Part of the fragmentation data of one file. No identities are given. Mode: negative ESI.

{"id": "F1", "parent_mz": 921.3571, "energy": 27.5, "mzs": [161.0239,921.3573,133.0289,135.0445,145.0288,71.0127,315.1602,179.0347,101.0235,162.0272], "intensities": [1.00,0.53,0.47,0.08,0.08,0.06,0.05,0.05,0.04,0.04]}

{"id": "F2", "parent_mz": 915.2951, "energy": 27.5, "mzs": [161.0239,133.0288,915.2945,135.0445,147.0446,179.0347,753.2635,71.0127,162.0272,132.0209], "intensities": [1.00,0.54,0.42,0.18,0.08,0.06,0.05,0.05,0.04,0.03]}

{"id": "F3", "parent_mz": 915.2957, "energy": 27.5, "mzs": [161.0240,133.0289,145.0289,915.2949,117.0338,135.0445,119.0495,753.2638,163.0396,179.0347], "intensities": [1.00,0.52,0.34,0.34,0.13,0.12,0.09,0.08,0.08,0.04]}

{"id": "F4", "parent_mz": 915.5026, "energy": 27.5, "mzs": [481.2582,245.0435,152.9953,78.9579,253.2177,482.2620,171.0060,433.2375,227.0327,96.9687], "intensities": [1.00,0.49,0.39,0.24,0.21,0.11,0.10,0.02,0.02,0.02]}

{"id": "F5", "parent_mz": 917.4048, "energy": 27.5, "mzs": [101.0235,73.0284,71.0127,161.0450,113.0236,83.0128,149.0452,293.0887,89.0234,143.0344], "intensities": [1.00,0.90,0.75,0.42,0.38,0.32,0.24,0.24,0.18,0.15]}

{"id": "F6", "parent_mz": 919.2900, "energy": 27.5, "mzs": [161.0240,133.0288,919.2895,135.0445,757.2421,269.0825,175.0397,164.0350,71.0127,93.0336], "intensities": [1.00,0.47,0.44,0.20,0.16,0.11,0.11,0.11,0.10,0.09]}

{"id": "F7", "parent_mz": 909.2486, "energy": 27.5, "mzs": [161.0239,909.2485,133.0288,447.0737,135.0445,747.2147,179.0345,259.0622,175.0402,165.0186], "intensities": [1.00,0.84,0.46,0.36,0.34,0.31,0.23,0.18,0.14,0.11]}

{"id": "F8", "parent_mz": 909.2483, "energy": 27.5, "mzs": [161.0239,909.2480,747.2158,133.0288,135.0445,175.0397,259.0615,179.0348,748.2188,243.0303], "intensities": [1.00,0.68,0.52,0.48,0.30,0.18,0.17,0.14,0.11,0.11]}

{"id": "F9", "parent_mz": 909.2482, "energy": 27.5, "mzs": [909.2481,161.0240,135.0446,747.2161,133.0288,259.0618,179.0347,175.0397,757.2000,243.0303], "intensities": [1.00,0.78,0.35,0.33,0.25,0.24,0.24,0.19,0.16,0.16]}

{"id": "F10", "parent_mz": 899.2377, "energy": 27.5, "mzs": [609.1470,300.0281,271.0253,301.0353,255.0302,610.1503,151.0031,243.0298,178.9981,272.0296], "intensities": [1.00,0.63,0.32,0.27,0.15,0.15,0.08,0.04,0.03,0.03]}

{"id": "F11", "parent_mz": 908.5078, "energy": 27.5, "mzs": [152.9953,78.9579,279.2335,431.2211,476.2794,96.9687,171.0060,432.2248,280.2369,477.2823], "intensities": [1.00,0.57,0.38,0.35,0.21,0.07,0.05,0.04,0.03,0.02]}

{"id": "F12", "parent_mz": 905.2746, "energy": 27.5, "mzs": [161.0240,133.0288,905.2742,135.0445,137.0238,743.2332,93.0336,71.0127,179.0345,101.0234], "intensities": [1.00,0.50,0.48,0.17,0.15,0.13,0.10,0.07,0.07,0.06]}

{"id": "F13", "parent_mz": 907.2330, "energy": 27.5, "mzs": [283.0255,255.0303,299.0204,284.0305,271.0255,227.0351,183.0448,161.0240,211.0400,256.0343], "intensities": [1.00,0.36,0.25,0.12,0.10,0.08,0.06,0.05,0.03,0.03]}

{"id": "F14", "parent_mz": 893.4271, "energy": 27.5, "mzs": [152.9952,78.9579,431.2210,96.9686,171.0060,432.2244], "intensities": [1.00,0.50,0.38,0.07,0.04,0.04]}

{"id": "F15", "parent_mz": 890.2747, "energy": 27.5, "mzs": [639.1945,161.0240,133.0289,206.0821,164.0713,135.0445,640.1981,147.0447,179.0347,477.1628], "intensities": [1.00,0.89,0.32,0.23,0.20,0.19,0.15,0.10,0.08,0.07]}

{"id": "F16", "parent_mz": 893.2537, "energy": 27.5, "mzs": [893.2527,145.0289,465.2711,747.2150,259.0615,161.0238,117.0338,163.0395,119.0494,175.0396], "intensities": [1.00,0.62,0.51,0.32,0.31,0.27,0.25,0.24,0.21,0.21]}

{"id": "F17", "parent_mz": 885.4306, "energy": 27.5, "mzs": [161.0239,885.4304,133.0288,135.0445,61.9872,207.1021,277.2180,71.0127,101.0235,162.0271], "intensities": [1.00,0.46,0.45,0.14,0.08,0.06,0.05,0.05,0.05,0.04]}

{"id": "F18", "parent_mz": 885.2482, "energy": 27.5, "mzs": [269.0462,407.0782,125.0238,595.1686,289.0726,425.0889,245.0459,161.0239,109.0286,225.0558], "intensities": [1.00,0.63,0.44,0.36,0.34,0.30,0.24,0.24,0.23,0.21]}

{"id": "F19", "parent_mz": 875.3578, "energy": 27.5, "mzs": [149.0602,353.1248,150.0636], "intensities": [1.00,0.13,0.04]}

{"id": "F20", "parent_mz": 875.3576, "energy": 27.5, "mzs": [149.0602,373.1877,71.0127,101.0235,73.0284,457.1717,113.0236,89.0233,161.0449,331.1770], "intensities": [1.00,0.41,0.31,0.30,0.22,0.17,0.16,0.12,0.12,0.09]}

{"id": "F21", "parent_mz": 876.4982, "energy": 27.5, "mzs": [876.4982,255.2333,397.1369,240.1245,222.1137,71.0127,194.1183,89.0234,101.0235,85.0284], "intensities": [1.00,0.48,0.19,0.16,0.16,0.16,0.14,0.13,0.12,0.05]}

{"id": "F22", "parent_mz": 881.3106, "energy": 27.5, "mzs": [161.0240,881.3109,133.0289,719.2775,135.0446,71.0127,202.0634,101.0235,179.0345,231.1030], "intensities": [1.00,0.65,0.51,0.15,0.14,0.11,0.09,0.08,0.06,0.06]}

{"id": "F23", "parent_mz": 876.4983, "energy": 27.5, "mzs": [255.2335,222.1136,876.4985,397.1360,71.0127,89.0234,101.0235,168.1026,415.1468,178.1234], "intensities": [1.00,0.95,0.85,0.79,0.60,0.30,0.28,0.24,0.17,0.16]}

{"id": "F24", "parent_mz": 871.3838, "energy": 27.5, "mzs": [391.1981,349.1874,71.0127,331.1771,101.0234,89.0234,73.0284,113.0236,119.0341,187.1336], "intensities": [1.00,0.32,0.27,0.26,0.23,0.21,0.13,0.12,0.10,0.10]}

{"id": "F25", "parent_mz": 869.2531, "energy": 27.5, "mzs": [289.0725,253.0509,579.1730,125.0237,164.0110,137.0238,109.0287,271.0618,123.0444,407.0781], "intensities": [1.00,0.63,0.62,0.40,0.33,0.32,0.30,0.22,0.22,0.19]}

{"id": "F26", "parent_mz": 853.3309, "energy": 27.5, "mzs": [165.0188,195.0661,180.0426,225.0769,595.2201,417.1562,181.0501,137.0237,179.0347,166.0266], "intensities": [1.00,0.73,0.51,0.50,0.40,0.34,0.30,0.29,0.24,0.23]}

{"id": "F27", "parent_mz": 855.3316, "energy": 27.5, "mzs": [149.0602,353.1248,150.0636], "intensities": [1.00,0.13,0.04]}

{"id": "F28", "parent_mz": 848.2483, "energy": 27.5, "mzs": [161.0239,785.2526,133.0288,135.0445,786.2556,71.0127,101.0235,61.9872,179.0345,59.0126], "intensities": [1.00,0.62,0.37,0.15,0.11,0.07,0.06,0.06,0.06,0.06]}

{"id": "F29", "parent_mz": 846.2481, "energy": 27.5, "mzs": [846.2480,133.0288,666.1694,161.0239,150.0316,135.0444,177.0191,179.0346,667.1760,123.0444], "intensities": [1.00,0.78,0.50,0.46,0.46,0.23,0.20,0.18,0.17,0.17]}

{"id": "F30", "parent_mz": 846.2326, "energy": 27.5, "mzs": [668.2058,161.0239,846.2338,135.0446,150.0315,71.0127,179.0346,177.0189,123.0444,133.0289], "intensities": [1.00,0.69,0.63,0.55,0.42,0.37,0.37,0.36,0.36,0.35]}

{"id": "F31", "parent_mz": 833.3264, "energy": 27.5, "mzs": [161.0239,833.3259,133.0288,671.2938,202.0634,135.0445,283.1345,327.1606,59.0127,179.0347], "intensities": [1.00,0.60,0.54,0.54,0.23,0.21,0.14,0.11,0.11,0.10]}

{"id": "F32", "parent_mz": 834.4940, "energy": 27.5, "mzs": [315.1607,161.0239,316.1639,133.0288,135.0445], "intensities": [1.00,0.23,0.09,0.05,0.03]}

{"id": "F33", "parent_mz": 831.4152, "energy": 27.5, "mzs": [61.9872], "intensities": [1.00]}

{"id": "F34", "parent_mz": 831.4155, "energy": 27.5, "mzs": [61.9872], "intensities": [1.00]}

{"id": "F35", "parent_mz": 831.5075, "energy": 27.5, "mzs": [831.5047,78.9579,255.2334,277.2179,241.0122,152.9953,96.9686,223.0013,141.0164,59.0126], "intensities": [1.00,0.87,0.63,0.39,0.36,0.22,0.18,0.08,0.08,0.08]}

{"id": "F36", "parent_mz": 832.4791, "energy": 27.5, "mzs": [313.1453,161.0239,135.0445,179.0346,314.1487,133.0289,134.0368,137.0237], "intensities": [1.00,0.22,0.18,0.15,0.10,0.06,0.03,0.03]}

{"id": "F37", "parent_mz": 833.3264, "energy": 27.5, "mzs": [161.0240,833.3259,133.0289,671.2941,202.0634,327.1606,283.1348,59.0127,135.0445,71.0128], "intensities": [1.00,0.54,0.52,0.42,0.15,0.11,0.09,0.09,0.09,0.08]}

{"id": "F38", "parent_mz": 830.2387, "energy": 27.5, "mzs": [830.2379,161.0239,135.0445,179.0346,133.0288,150.0316,59.0127,71.0127,101.0235,203.0349], "intensities": [1.00,0.91,0.56,0.47,0.43,0.33,0.20,0.18,0.15,0.13]}

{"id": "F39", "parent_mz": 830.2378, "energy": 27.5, "mzs": [830.2383,161.0240,135.0445,133.0289,179.0347,150.0316,71.0127,59.0126,203.0349,783.2366], "intensities": [1.00,0.94,0.61,0.42,0.41,0.32,0.18,0.18,0.13,0.12]}

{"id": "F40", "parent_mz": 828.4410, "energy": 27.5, "mzs": [277.2177,207.1026,721.4178,225.1134,61.9872,253.0932,109.0650,59.0126,278.2210,163.1125], "intensities": [1.00,0.51,0.28,0.16,0.16,0.12,0.12,0.11,0.09,0.08]}

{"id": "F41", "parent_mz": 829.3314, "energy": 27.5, "mzs": [315.1819,357.1926,427.1406,161.0450,59.0127,73.0284,145.0289,119.0494,101.0235,71.0127], "intensities": [1.00,0.51,0.42,0.35,0.24,0.23,0.22,0.18,0.15,0.14]}

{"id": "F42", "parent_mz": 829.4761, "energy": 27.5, "mzs": [315.1607,161.0240,316.1641,133.0288,135.0446,134.0367,179.0347], "intensities": [1.00,0.24,0.09,0.05,0.03,0.02,0.02]}

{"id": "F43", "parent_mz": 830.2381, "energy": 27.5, "mzs": [830.2379,161.0239,135.0445,179.0346,133.0288,150.0316,59.0126,71.0127,203.0349,783.2359], "intensities": [1.00,0.63,0.40,0.30,0.28,0.21,0.11,0.11,0.11,0.09]}

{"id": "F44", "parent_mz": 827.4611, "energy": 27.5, "mzs": [313.1452,137.0238,134.0367,178.0267,314.1487,133.0288,135.0447,161.0240,139.0394,179.0346], "intensities": [1.00,0.18,0.16,0.15,0.09,0.07,0.07,0.07,0.06,0.05]}

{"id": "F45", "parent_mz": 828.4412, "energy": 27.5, "mzs": [207.1026,277.2180,721.4183,225.1132,109.0650,461.2038,253.0934,61.9872,163.1124,59.0127], "intensities": [1.00,0.68,0.35,0.32,0.26,0.19,0.17,0.17,0.15,0.13]}

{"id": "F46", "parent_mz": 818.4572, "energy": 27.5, "mzs": [61.9871], "intensities": [1.00]}

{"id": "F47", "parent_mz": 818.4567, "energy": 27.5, "mzs": [61.9872], "intensities": [1.00]}

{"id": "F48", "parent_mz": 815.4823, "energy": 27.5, "mzs": [209.1182,277.2179,227.1290,253.0934,210.1216,278.2215,59.0126,235.0822,163.1125,83.0492], "intensities": [1.00,0.74,0.12,0.08,0.07,0.07,0.04,0.04,0.03,0.03]}

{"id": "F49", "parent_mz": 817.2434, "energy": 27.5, "mzs": [193.0140,161.0240,623.2204,137.0238,135.0444,177.0190,149.0240,817.2427,71.0127,133.0289], "intensities": [1.00,0.29,0.27,0.23,0.18,0.18,0.18,0.14,0.13,0.13]}

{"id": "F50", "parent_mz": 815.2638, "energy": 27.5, "mzs": [191.0559,353.0884,85.0285,192.0593,461.1677,93.0337], "intensities": [1.00,0.18,0.05,0.04,0.02,0.02]}

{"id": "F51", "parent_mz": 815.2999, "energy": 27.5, "mzs": [149.0602,353.1248,150.0636,59.0127], "intensities": [1.00,0.12,0.04,0.04]}

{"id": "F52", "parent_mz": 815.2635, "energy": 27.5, "mzs": [191.0558,353.0884,85.0284,192.0593,93.0336,135.0444], "intensities": [1.00,0.15,0.06,0.04,0.02,0.02]}

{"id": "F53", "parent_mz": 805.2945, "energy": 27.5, "mzs": [59.0126,89.0234,71.0127,119.0342,101.0235,113.0236,179.0557,233.0821,181.0502,85.0285], "intensities": [1.00,0.98,0.79,0.35,0.33,0.29,0.25,0.17,0.13,0.12]}

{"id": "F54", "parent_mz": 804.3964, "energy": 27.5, "mzs": [61.9872,207.1025,277.2179,722.4276,721.4169,225.1136,109.0648], "intensities": [1.00,0.07,0.06,0.06,0.03,0.02,0.02]}

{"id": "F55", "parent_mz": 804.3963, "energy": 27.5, "mzs": [61.9872,277.2179,722.4246,207.1028,721.4196], "intensities": [1.00,0.11,0.07,0.05,0.03]}

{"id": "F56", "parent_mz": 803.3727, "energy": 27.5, "mzs": [59.0126,315.1819,71.0127,357.1924,101.0235,161.0449,113.0236,85.0284,73.0284,89.0234], "intensities": [1.00,0.12,0.08,0.07,0.07,0.05,0.04,0.04,0.03,0.02]}

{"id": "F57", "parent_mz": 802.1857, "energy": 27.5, "mzs": [61.9872,284.0333,739.1899,255.0303,227.0350,740.1929,285.0393,161.0239,256.0361,133.0289], "intensities": [1.00,1.00,0.95,0.69,0.36,0.19,0.15,0.13,0.09,0.06]}

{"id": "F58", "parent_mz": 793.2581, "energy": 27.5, "mzs": [133.0652,163.0760,148.0524,134.0685,73.0284,337.1301,161.0449,101.0235,59.0126], "intensities": [1.00,0.28,0.27,0.04,0.04,0.03,0.03,0.02,0.02]}

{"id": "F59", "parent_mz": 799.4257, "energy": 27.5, "mzs": [61.9872,736.4297,277.2181], "intensities": [1.00,0.04,0.03]}

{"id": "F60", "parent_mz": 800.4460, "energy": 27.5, "mzs": [61.9872], "intensities": [1.00]}

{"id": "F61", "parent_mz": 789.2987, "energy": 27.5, "mzs": [161.0239,789.2989,133.0289,135.0446,209.1182,59.0127,71.0127,461.1665,627.2676,343.2120], "intensities": [1.00,0.43,0.42,0.15,0.08,0.07,0.06,0.05,0.05,0.05]}

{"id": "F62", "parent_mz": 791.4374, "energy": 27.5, "mzs": [209.1183,277.2178,791.4407,227.1288,61.9872,371.2570,278.2188,781.1946,253.0926,681.7100], "intensities": [1.00,0.94,0.36,0.17,0.15,0.10,0.09,0.09,0.09,0.08]}

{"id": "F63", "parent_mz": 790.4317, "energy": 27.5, "mzs": [279.2334,476.2791,280.2369,78.9579,477.2829,214.0485], "intensities": [1.00,0.50,0.08,0.06,0.05,0.03]}

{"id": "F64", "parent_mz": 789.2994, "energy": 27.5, "mzs": [161.0240,133.0289,789.2987,135.0445,59.0127,162.0273,71.0126,315.1095,89.0236,653.2468], "intensities": [1.00,0.47,0.45,0.20,0.07,0.06,0.06,0.06,0.04,0.04]}

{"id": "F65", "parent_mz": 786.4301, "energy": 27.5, "mzs": [61.9872], "intensities": [1.00]}

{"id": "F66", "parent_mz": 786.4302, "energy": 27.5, "mzs": [61.9872], "intensities": [1.00]}

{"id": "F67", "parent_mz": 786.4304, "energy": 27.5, "mzs": [61.9872], "intensities": [1.00]}

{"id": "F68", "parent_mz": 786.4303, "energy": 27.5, "mzs": [61.9872], "intensities": [1.00]}

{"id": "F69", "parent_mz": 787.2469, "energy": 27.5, "mzs": [161.0240,135.0446,787.2462,145.0290,133.0289,625.2134,119.0495,769.2363,59.0127,179.0348], "intensities": [1.00,0.76,0.41,0.37,0.36,0.26,0.25,0.16,0.15,0.13]}

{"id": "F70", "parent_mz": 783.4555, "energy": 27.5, "mzs": [209.1182,277.2178,227.1289,253.0933,210.1215,278.2213,83.0491,163.1124,59.0126,71.0127], "intensities": [1.00,0.47,0.12,0.07,0.06,0.05,0.04,0.03,0.02,0.02]}

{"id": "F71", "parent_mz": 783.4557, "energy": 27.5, "mzs": [277.2178,209.1182,278.2216,227.1289,253.0934,235.0827,210.1218,59.0126,71.0127,101.0234], "intensities": [1.00,0.75,0.10,0.10,0.09,0.06,0.05,0.04,0.03,0.03]}

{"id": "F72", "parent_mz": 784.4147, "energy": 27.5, "mzs": [61.9872,209.1183,277.2179,278.2213,210.1217], "intensities": [1.00,0.10,0.06,0.04,0.04]}

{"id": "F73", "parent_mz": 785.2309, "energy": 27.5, "mzs": [161.0239,133.0288,785.2328,623.1994,135.0445,145.0289,59.0126,162.0273,179.0347,315.1093], "intensities": [1.00,0.38,0.32,0.19,0.14,0.05,0.05,0.05,0.04,0.04]}

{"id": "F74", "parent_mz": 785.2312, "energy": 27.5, "mzs": [161.0239,133.0288,785.2321,623.1995,135.0445,59.0127,162.0274,179.0347,71.0127,315.1091], "intensities": [1.00,0.40,0.32,0.16,0.14,0.05,0.05,0.03,0.03,0.03]}

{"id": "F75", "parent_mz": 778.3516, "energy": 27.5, "mzs": [209.1182,207.1026,225.1131,109.0650,671.3307,227.1289,163.1124,461.2043,635.3057,253.0938], "intensities": [1.00,0.75,0.34,0.24,0.23,0.19,0.17,0.17,0.11,0.10]}

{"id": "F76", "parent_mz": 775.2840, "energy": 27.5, "mzs": [59.0126,89.0234,71.0127,101.0235,119.0342,113.0235,179.0558,85.0284,143.0343,161.0450], "intensities": [1.00,0.89,0.79,0.36,0.34,0.29,0.25,0.14,0.09,0.08]}

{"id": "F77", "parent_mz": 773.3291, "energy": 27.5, "mzs": [96.9592,78.9579,79.9563], "intensities": [1.00,0.04,0.03]}

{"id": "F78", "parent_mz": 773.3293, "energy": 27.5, "mzs": [96.9592,79.9563,78.9579], "intensities": [1.00,0.03,0.03]}

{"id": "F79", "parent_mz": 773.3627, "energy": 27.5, "mzs": [161.0239,179.0346,133.0288,135.0445,773.3622,449.2762,61.9872,203.0347,162.0273,611.3060], "intensities": [1.00,0.39,0.38,0.31,0.16,0.16,0.11,0.06,0.05,0.05]}

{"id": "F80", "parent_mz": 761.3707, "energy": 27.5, "mzs": [211.0764,145.0289,549.2872,761.3707,210.0685,461.1974,117.0338,299.1655,212.0796,550.2899], "intensities": [1.00,0.45,0.43,0.29,0.16,0.15,0.12,0.08,0.07,0.07]}

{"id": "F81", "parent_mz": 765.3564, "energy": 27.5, "mzs": [88.9870,60.9919,89.0234,88.0030,87.0077], "intensities": [1.00,0.16,0.11,0.04,0.02]}

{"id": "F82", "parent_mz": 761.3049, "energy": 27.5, "mzs": [533.2042,521.2037,761.3043,255.0666,301.1087,270.0903,71.0127,271.0981,506.1798,59.0127], "intensities": [1.00,0.67,0.61,0.35,0.30,0.29,0.18,0.17,0.17,0.16]}

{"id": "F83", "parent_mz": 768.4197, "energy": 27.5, "mzs": [277.2177,207.1025,721.4191,225.1132,109.0650,253.0935,278.2211,163.1125,722.4197,235.0826], "intensities": [1.00,0.62,0.33,0.17,0.15,0.12,0.11,0.08,0.08,0.07]}

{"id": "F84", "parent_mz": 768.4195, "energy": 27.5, "mzs": [207.1026,277.2179,721.4182,225.1135,109.0650,253.0934,163.1124,461.2031,722.4212,59.0127], "intensities": [1.00,0.80,0.42,0.31,0.27,0.18,0.16,0.14,0.10,0.09]}

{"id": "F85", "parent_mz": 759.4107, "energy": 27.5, "mzs": [209.1182,277.2177,759.4127,227.1289,253.0934,445.2081,71.0126,210.1214,278.2209,59.0125], "intensities": [1.00,0.59,0.25,0.21,0.08,0.08,0.05,0.05,0.04,0.03]}

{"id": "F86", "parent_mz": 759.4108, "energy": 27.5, "mzs": [277.2180,209.1184,759.4106,227.1293,235.0822,278.2209,253.0927,513.3072,210.1215,445.2072], "intensities": [1.00,0.70,0.31,0.21,0.10,0.10,0.09,0.04,0.04,0.02]}

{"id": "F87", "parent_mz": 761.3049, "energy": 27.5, "mzs": [533.2042,521.2037,761.3043,255.0666,301.1087,270.0903,71.0127,271.0981,506.1798,59.0127], "intensities": [1.00,0.67,0.61,0.35,0.30,0.29,0.18,0.17,0.17,0.16]}

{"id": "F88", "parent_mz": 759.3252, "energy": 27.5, "mzs": [759.3248,96.9591,59.0127,71.0127,87.0077,101.0234,433.2022,85.0284,299.1657,73.0284], "intensities": [1.00,0.21,0.20,0.18,0.10,0.10,0.10,0.09,0.09,0.08]}

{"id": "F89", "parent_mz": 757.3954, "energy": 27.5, "mzs": [757.3943,225.1140,59.0125,277.2181,461.2024,141.0157,211.0758,61.9871,278.2195,207.1024], "intensities": [1.00,0.63,0.61,0.55,0.36,0.33,0.29,0.24,0.21,0.20]}

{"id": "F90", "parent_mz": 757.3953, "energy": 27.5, "mzs": [277.2178,207.1022,61.9872,721.4202,59.0125,199.1337,443.1955,109.0645,757.3937,225.1125], "intensities": [1.00,0.93,0.53,0.50,0.36,0.17,0.17,0.16,0.16,0.13]}

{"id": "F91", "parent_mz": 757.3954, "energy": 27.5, "mzs": [277.2183,757.3942,61.9872,59.0126,721.4139,225.1144,211.0768,315.1596,437.4785], "intensities": [1.00,0.85,0.59,0.56,0.52,0.49,0.47,0.29,0.26]}

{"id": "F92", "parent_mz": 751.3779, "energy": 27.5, "mzs": [397.1359,293.2130,415.1465,59.0127,71.0127,89.0234,101.0235,235.1706,275.2023,125.0238], "intensities": [1.00,0.75,0.38,0.33,0.29,0.24,0.21,0.16,0.15,0.11]}

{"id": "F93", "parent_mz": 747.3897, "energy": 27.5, "mzs": [152.9952,78.9579,431.2211,96.9686,171.0060,432.2245], "intensities": [1.00,0.52,0.36,0.07,0.04,0.04]}

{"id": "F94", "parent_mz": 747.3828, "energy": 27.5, "mzs": [747.3826,135.0445,449.2767,71.0127,59.0126,315.1094,287.2232,101.0235,89.0234,113.0236], "intensities": [1.00,0.49,0.30,0.29,0.28,0.24,0.18,0.17,0.15,0.10]}

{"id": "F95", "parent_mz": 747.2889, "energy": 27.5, "mzs": [59.0126,89.0234,71.0127,150.0317,165.0553,101.0235,119.0342,195.0661,371.1509,113.0236], "intensities": [1.00,0.91,0.75,0.62,0.56,0.44,0.42,0.33,0.33,0.31]}

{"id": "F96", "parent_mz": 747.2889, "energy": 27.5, "mzs": [59.0126,89.0234,71.0127,101.0235,150.0317,119.0342,113.0236,165.0553,371.1508,195.0659], "intensities": [1.00,0.83,0.72,0.40,0.39,0.38,0.30,0.30,0.27,0.23]}

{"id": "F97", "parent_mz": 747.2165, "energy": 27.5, "mzs": [747.2158,259.0616,161.0239,585.1838,175.0396,125.0236,189.0554,230.0220,421.0943,137.0236], "intensities": [1.00,0.21,0.16,0.12,0.12,0.09,0.09,0.08,0.08,0.08]}

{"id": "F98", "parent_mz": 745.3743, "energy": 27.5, "mzs": [152.9953,78.9579,431.2212,96.9686,171.0060,432.2245], "intensities": [1.00,0.49,0.34,0.06,0.04,0.03]}

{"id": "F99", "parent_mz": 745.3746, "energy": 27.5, "mzs": [152.9953,78.9579,431.2212,96.9686,432.2247,171.0061,161.0238], "intensities": [1.00,0.50,0.36,0.07,0.04,0.04,0.02]}

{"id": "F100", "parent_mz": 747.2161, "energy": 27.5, "mzs": [747.2162,259.0614,161.0237,585.1869,175.0395,421.0945,189.0558,287.0573,125.0238,595.1677], "intensities": [1.00,0.19,0.14,0.10,0.09,0.08,0.08,0.08,0.07,0.07]}

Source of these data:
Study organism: Michelia maudiae
Mass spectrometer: Q Exactive
Dataset: Reference metabolome of Michelia maudiae, several tissues, redundant spectra removed
